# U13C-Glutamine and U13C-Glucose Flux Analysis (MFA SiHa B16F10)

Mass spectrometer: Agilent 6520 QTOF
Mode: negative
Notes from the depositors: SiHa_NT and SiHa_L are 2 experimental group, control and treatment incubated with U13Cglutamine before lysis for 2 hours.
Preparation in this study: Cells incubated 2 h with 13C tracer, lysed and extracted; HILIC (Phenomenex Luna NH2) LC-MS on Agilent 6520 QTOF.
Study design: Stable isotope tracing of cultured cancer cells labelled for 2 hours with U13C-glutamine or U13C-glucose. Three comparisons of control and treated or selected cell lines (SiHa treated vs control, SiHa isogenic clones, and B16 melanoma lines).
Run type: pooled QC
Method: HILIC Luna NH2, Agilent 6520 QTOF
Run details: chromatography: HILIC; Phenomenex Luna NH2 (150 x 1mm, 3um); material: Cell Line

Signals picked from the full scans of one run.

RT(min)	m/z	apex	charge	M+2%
29.43	334.144	1.7e3	-	-
29.43	233.046	1.7e3	-	-
29.43	747.553	1.3e3	-	-
29.45	272.102	1.2e3	-	-
29.46	361.191	1.3e3	-	-
29.48	380.971	1.3e3	-	-
29.48	277.121	1.3e3	-	-
29.50	465.152	1.5e3	-	-
29.50	138.937	1.5e3	-	-
29.51	345.014	1.5e3	-	-
29.55	770.570	2.4e3	-	-
29.55	267.147	1.3e3	-	-
29.56	367.245	1.3e3	-	-
29.58	195.907	1.4e3	-	-
29.63	538.947	1.7e3	-	-
29.65	249.031	1.8e3	-	-
29.65	272.887	1.4e3	-	-
29.66	330.292	2.0e3	-	-
29.66	361.194	1.2e3	-	-
29.68	210.926	3.5e3	-	-
29.68	233.045	1.4e3	-	-
29.70	263.104	1.4e3	-	-
29.70	138.936	1.3e3	-	-
29.70	277.121	1.2e3	-	-
29.73	284.268	1.1e3	-	-
29.75	874.673	1.3e3	-	-
29.75	380.976	1.2e3	-	-
29.76	872.684	1.4e3	-	-
29.76	465.153	1.3e3	-	-
29.78	249.026	1.8e3	-	-
29.83	406.161	1.9e3	-	-
29.85	377.186	1.2e3	-	-
29.85	358.993	1.1e3	-	-
29.86	254.907	1.2e3	-	-
29.88	175.163	1.2e3	-	-
29.91	291.100	1.6e3	-	-
29.93	210.928	2.8e3	-	-
29.93	413.869	1.6e3	-	-
29.93	477.837	1.5e3	-	-
29.95	211.078	3.0e3	-	-
29.95	752.562	1.6e3	-	-
29.95	277.122	1.2e3	-	-
29.98	599.233	1.3e3	-	-
30.01	441.133	1.6e3	-	-
30.03	208.072	3.4e3	-	-
30.03	192.905	2.0e3	-	-
30.03	270.938	1.3e3	-	-
30.05	325.031	1.8e3	-	-
30.05	406.161	1.6e3	-	-
30.05	726.575	1.4e3	1	-
30.05	290.060	1.4e3	-	-
30.05	465.150	1.4e3	-	-
30.06	247.044	3.1e3	-	-
30.08	249.027	1.9e3	-	-
30.08	297.030	1.5e3	-	-
30.08	168.963	1.4e3	-	-
30.08	155.060	1.3e3	-	-
30.10	793.310	2.9e3	-	-
30.10	874.662	1.5e3	-	-
30.10	361.190	1.2e3	-	-
30.11	233.047	1.5e3	-	-
30.13	829.287	1.4e3	-	-
30.15	870.623	2.1e3	-	-
30.15	235.184	1.3e3	-	-
30.16	873.671	2.6e3	-	-
30.18	794.312	2.2e3	1	-
30.18	272.883	2.0e3	-	-
30.18	176.895	1.2e3	-	-
30.20	871.683	2.8e3	-	-
30.20	259.924	1.9e3	-	-
30.20	297.030	1.4e3	-	-
30.20	176.926	1.2e3	-	-
30.21	458.831	1.4e3	-	-
30.23	465.148	1.4e3	-	-
30.25	210.926	3.4e3	-	-
30.25	413.863	1.3e3	-	-
30.25	360.935	1.2e3	-	-
30.26	272.102	1.3e3	-	-
30.28	214.914	1.6e3	-	-
30.28	334.146	1.5e3	-	-
30.31	820.597	2.0e3	-	-
30.33	155.061	1.2e3	-	-
30.35	209.068	1.5e3	-	-
30.36	312.904	2.3e3	-	-
30.36	872.678	1.8e3	-	-
30.36	334.143	1.4e3	-	-
30.36	494.948	1.3e3	-	-
30.38	257.927	2.1e3	-	-
30.38	196.998	1.3e3	-	-
30.43	821.602	1.2e3	-	-
30.43	413.862	1.1e3	-	-
30.45	325.032	2.0e3	-	-
30.45	822.589	1.6e3	-	-
30.48	844.607	3.0e3	-	-
30.48	845.621	1.7e3	-	-
30.50	264.008	2.0e3	-	-
30.50	409.244	1.6e3	-	-
30.50	263.105	1.4e3	-	-
30.51	209.069	1.6e3	-	-
30.51	409.239	1.5e3	-	-
30.53	208.071	3.6e3	-	-
30.53	249.029	1.9e3	-	-
30.53	872.661	1.6e3	-	-
30.55	726.577	1.4e3	-	-
30.58	257.925	2.2e3	-	-
30.60	326.029	1.2e3	-	-
30.61	196.996	1.3e3	-	-
30.63	120.039	1.3e3	-	-
30.63	442.870	1.2e3	-	-
30.65	822.589	1.8e3	-	-
30.66	332.270	1.6e3	-	-
30.66	263.101	1.3e3	-	-
30.68	266.151	1.2e3	-	-
30.70	415.875	1.6e3	-	-
30.70	191.021	1.4e3	-	-
30.70	286.100	1.3e3	-	-
30.71	253.021	3.2e3	1	-
30.71	176.897	1.2e3	-	-
30.71	458.831	1.2e3	-	-
30.71	175.162	1.2e3	-	-
30.80	257.924	2.1e3	-	-
30.80	1041.041	1.3e3	-	-
30.83	249.031	2.5e3	-	-
30.88	195.034	2.3e3	-	-
30.90	983.000	1.5e3	-	-
30.90	120.036	1.5e3	-	-
30.91	261.058	1.2e3	-	-
30.93	361.187	1.3e3	-	-
30.95	850.614	1.4e3	-	-
30.96	409.239	1.4e3	-	-
30.98	357.996	1.6e3	-	-
30.98	443.133	1.2e3	-	-
31.01	311.905	1.4e3	-	-
31.03	494.944	1.4e3	-	-
31.05	210.926	3.4e3	-	-
31.06	195.908	1.5e3	-	-
31.06	413.870	1.2e3	-	-
31.08	312.986	2.3e3	-	-
31.08	599.239	1.3e3	-	-
31.08	261.125	1.1e3	-	-
31.13	195.033	2.0e3	-	-
31.13	882.592	1.3e3	-	-
31.13	277.118	1.3e3	-	-
31.15	225.076	1.2e3	-	-
31.16	297.028	1.7e3	-	-
31.18	196.994	1.3e3	-	-
31.18	270.935	1.2e3	-	-
31.18	358.993	1.2e3	-	-
31.20	332.270	1.5e3	-	-
31.25	409.236	1.3e3	-	-
31.25	202.053	1.2e3	-	-
31.26	578.813	1.7e3	-	-
31.26	291.099	1.5e3	-	-
31.26	270.937	1.2e3	-	-
31.26	263.105	1.2e3	-	-
31.31	871.688	1.4e3	-	-
31.33	288.916	1.2e3	-	-
31.35	457.835	1.4e3	-	-
31.35	460.967	1.2e3	-	-
31.36	409.242	1.5e3	-	-
31.40	874.635	1.3e3	-	-
31.45	177.040	3.3e3	-	-
31.46	290.060	1.5e3	-	-
31.51	209.069	1.6e3	-	-
31.51	260.919	1.5e3	-	-
31.51	120.035	1.2e3	-	-
31.53	235.182	1.4e3	-	-
31.53	311.902	1.3e3	-	-
31.58	211.077	3.2e3	-	-
31.60	850.614	1.3e3	-	-
31.61	233.924	2.3e3	-	-
31.61	174.061	1.9e3	-	-
31.71	249.033	2.5e3	-	-
31.73	406.160	1.8e3	-	-
31.73	465.156	1.4e3	-	-
31.75	389.309	1.7e3	-	-
31.78	286.104	1.5e3	-	-
31.78	288.914	1.2e3	-	-
31.78	277.121	1.2e3	-	-
31.81	334.141	1.5e3	-	-
31.83	311.904	1.3e3	-	-
31.85	325.030	2.2e3	-	-
31.85	306.075	1.3e3	-	-
31.88	460.968	1.3e3	-	-
31.91	249.028	2.1e3	-	-
31.91	261.059	1.1e3	-	-
31.95	294.889	1.8e3	-	-
31.96	210.925	3.3e3	1	-
32.00	233.047	2.2e3	-	-
32.00	982.999	1.7e3	-	-
32.00	291.100	1.6e3	-	-
32.00	120.038	1.4e3	-	-
32.00	357.996	1.4e3	-	-
32.01	272.883	2.1e3	-	-
32.08	465.153	1.6e3	-	-
32.08	261.056	1.3e3	-	-
32.10	196.995	1.6e3	-	-
32.10	754.574	1.3e3	-	-
32.11	195.907	1.2e3	-	-
32.13	358.879	1.2e3	-	-
32.15	291.100	1.5e3	-	-
32.15	599.233	1.4e3	-	-
32.16	318.148	1.5e3	-	-
32.20	272.103	1.3e3	-	-
32.21	327.027	1.2e3	-	-
32.23	259.924	1.4e3	-	-
32.25	457.827	1.2e3	-	-
32.26	214.913	1.2e3	-	-
32.30	441.132	2.3e3	-	-
32.30	157.121	1.2e3	-	-
32.31	465.162	1.6e3	-	-
32.33	120.036	1.4e3	-	-
32.36	872.649	1.2e3	-	-
32.38	263.100	1.2e3	-	-
32.41	176.896	1.2e3	-	-
32.43	312.904	2.1e3	-	-
32.43	330.915	1.2e3	-	-
32.46	332.272	1.5e3	-	-
32.46	367.243	1.4e3	-	-
32.48	325.033	2.4e3	-	-
32.50	599.237	1.2e3	-	-
32.50	339.896	1.2e3	-	-
32.55	578.816	1.3e3	-	-
32.58	330.992	1.4e3	-	-
32.58	353.140	1.2e3	-	-
32.60	288.913	1.3e3	-	-
32.61	442.138	1.1e3	-	-
32.68	465.150	1.4e3	-	-
32.68	195.906	1.2e3	-	-
32.73	443.131	1.4e3	-	-
32.73	327.025	1.3e3	-	-
32.73	286.102	1.3e3	-	-
32.73	176.895	1.3e3	-	-
32.75	291.093	1.4e3	-	-
32.78	312.986	2.2e3	-	-
32.78	290.060	1.3e3	-	-
32.78	330.913	1.3e3	-	-
32.80	325.030	2.0e3	-	-
32.81	288.909	1.4e3	-	-
32.85	465.157	1.4e3	-	-
32.86	138.937	1.3e3	-	-
32.90	202.054	1.4e3	-	-
32.93	254.907	1.2e3	-	-
32.95	177.041	2.8e3	-	-
32.95	198.954	1.1e3	-	-
32.96	517.852	1.2e3	-	-
32.98	291.101	1.5e3	-	-
33.05	234.925	1.4e3	-	-
33.06	194.056	1.2e3	-	-
33.13	465.162	1.5e3	-	-
33.13	272.103	1.4e3	-	-
33.15	272.100	1.3e3	-	-
33.16	367.241	1.5e3	-	-
33.16	176.895	1.4e3	-	-
33.16	345.014	1.3e3	-	-
33.23	297.028	1.5e3	-	-
33.26	288.911	1.3e3	-	-
33.26	195.907	1.3e3	-	-
33.28	352.856	2.0e3	1	-
33.28	209.068	1.8e3	-	-
33.28	196.994	1.3e3	-	-
33.30	330.990	1.4e3	-	-
33.30	254.905	1.2e3	-	-
33.31	330.996	1.4e3	-	-
33.33	259.921	1.8e3	-	-
33.35	872.648	1.3e3	-	-
33.36	409.241	1.7e3	1	-
33.36	260.919	1.2e3	-	-
33.38	177.041	2.7e3	-	-
33.38	332.270	1.7e3	-	-
33.38	272.882	1.7e3	-	-
33.38	357.996	1.3e3	-	-
33.40	194.936	3.6e3	-	-
33.41	249.032	3.1e3	-	-
33.41	414.871	1.4e3	-	-
33.43	263.103	1.2e3	-	-
33.45	177.043	2.7e3	-	-
33.45	330.915	1.8e3	-	-
33.45	196.906	1.3e3	-	-
33.45	264.012	1.2e3	-	-
33.48	210.926	3.2e3	-	-
33.48	367.246	1.4e3	-	-
33.50	285.047	3.4e3	-	-
33.50	196.995	1.3e3	-	-
33.53	195.033	1.7e3	-	-
33.53	176.895	1.2e3	-	-
33.55	157.123	1.6e3	-	-
33.55	138.936	1.3e3	-	-
33.56	297.030	1.5e3	-	-
33.58	291.095	1.3e3	-	-
33.60	120.037	1.3e3	-	-
33.63	406.160	1.6e3	-	-
33.63	465.157	1.4e3	-	-
33.65	311.904	1.1e3	-	-
33.66	414.874	1.3e3	-	-
33.68	306.074	1.2e3	-	-
33.70	297.026	1.3e3	-	-
33.71	264.010	1.2e3	-	-
33.75	983.002	1.5e3	-	-
33.76	443.132	1.4e3	-	-
33.78	272.103	1.1e3	-	-
33.85	318.148	1.4e3	-	-
33.86	982.996	1.4e3	-	-
33.90	465.151	1.3e3	-	-
33.91	272.103	1.4e3	-	-
33.93	175.162	1.2e3	-	-
34.01	286.102	1.3e3	-	-
34.01	272.100	1.2e3	-	-
34.01	214.914	1.1e3	-	-
34.03	198.955	1.2e3	-	-
34.05	465.161	1.6e3	-	-
34.08	443.128	1.4e3	-	-
34.13	210.926	2.9e3	-	-
34.13	290.060	1.2e3	-	-
34.15	442.137	1.2e3	-	-
34.20	174.059	2.1e3	-	-
34.26	233.046	2.0e3	-	-
34.28	448.985	1.3e3	1	-
34.34	272.884	1.8e3	-	-
34.34	196.907	1.6e3	-	-
34.34	202.055	1.2e3	-	-
34.39	291.100	1.7e3	-	-
34.39	254.906	1.1e3	-	-
34.41	330.994	1.2e3	-	-
34.44	406.163	1.5e3	-	-
34.46	325.031	2.5e3	-	-
34.48	248.974	3.6e3	-	-
34.51	290.060	1.3e3	-	-
34.53	443.129	1.2e3	-	-
34.58	196.905	1.2e3	-	-
34.61	409.239	1.6e3	-	-
34.61	173.076	1.3e3	-	-
34.68	406.160	1.2e3	-	-
34.68	395.868	1.1e3	-	-
34.74	291.094	1.2e3	-	-
34.81	818.605	1.5e3	-	-
